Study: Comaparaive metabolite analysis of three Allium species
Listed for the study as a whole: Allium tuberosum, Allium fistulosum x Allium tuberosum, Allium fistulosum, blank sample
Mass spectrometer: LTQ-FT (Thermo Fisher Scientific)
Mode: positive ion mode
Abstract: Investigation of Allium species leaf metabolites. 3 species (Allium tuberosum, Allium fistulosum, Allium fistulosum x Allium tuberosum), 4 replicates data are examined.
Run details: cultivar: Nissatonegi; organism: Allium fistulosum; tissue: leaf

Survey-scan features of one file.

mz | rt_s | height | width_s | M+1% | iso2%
1013.314 | 2087 | 9.3e4 | 30 | - | -
1026.293 | 2087 | 9.1e4 | 28 | 95 | -
1026.543 | 2089 | 1.3e5 | 30 | - | -
241.074 | 2100 | 3.7e5 | 21 | 6 | 16
224.012 | 2104 | 1.4e5 | 21 | - | -
241.075 | 2106 | 3.6e5 | 8 | 7 | 17
282.101 | 2106 | 1.6e5 | 42 | - | -
235.180 | 2108 | 3.2e5 | 19 | - | -
534.052 | 2108 | 9.9e4 | 214 | - | -
316.092 | 2110 | 1.0e5 | 13 | - | -
224.012 | 2116 | 1.6e5 | 11 | - | -
811.419 | 2123 | 2.4e5 | 1637 | - | -
241.074 | 2137 | 3.7e5 | 34 | 6 | -
224.012 | 2141 | 1.5e5 | 21 | - | -
318.300 | 2146 | 1.4e6 | 8 | 22 | -
235.180 | 2154 | 3.6e5 | 44 | - | -
241.074 | 2154 | 2.4e5 | 17 | - | -
316.092 | 2161 | 1.1e5 | 54 | - | -
224.012 | 2163 | 8.6e4 | 21 | - | -
315.094 | 2178 | 4.9e5 | 12 | - | -
235.181 | 2178 | 4.2e5 | 8 | 14 | -
677.374 | 2178 | 2.5e5 | 12 | 39 | -
1031.542 | 2181 | 2.2e5 | 12 | 51 | 13
563.748 | 2181 | 1.1e5 | 12 | 68 | -
235.180 | 2185 | 3.9e5 | 31 | - | -
235.180 | 2192 | 3.7e5 | 17 | - | -
254.089 | 2194 | 1.2e5 | 5 | - | -
253.086 | 2201 | 5.4e6 | 7 | 14 | 1
254.089 | 2201 | 1.0e6 | 10 | 4 | -
605.089 | 2201 | 1.6e5 | 12 | 22 | -
658.163 | 2201 | 9.9e4 | 10 | 56 | -
505.164 | 2202 | 1.1e6 | 10 | 45 | -
861.359 | 2202 | 1.4e5 | 14 | 56 | -
658.665 | 2202 | 1.3e5 | 10 | 42 | -
253.086 | 2204 | 5.8e6 | 14 | 13 | 1
639.258 | 2204 | 2.0e5 | 9 | 63 | -
387.180 | 2204 | 9.8e4 | 12 | - | -
249.206 | 2211 | 2.0e5 | 10 | 16 | -
266.232 | 2212 | 2.6e5 | 16 | 20 | -
235.180 | 2215 | 3.6e5 | 14 | - | -
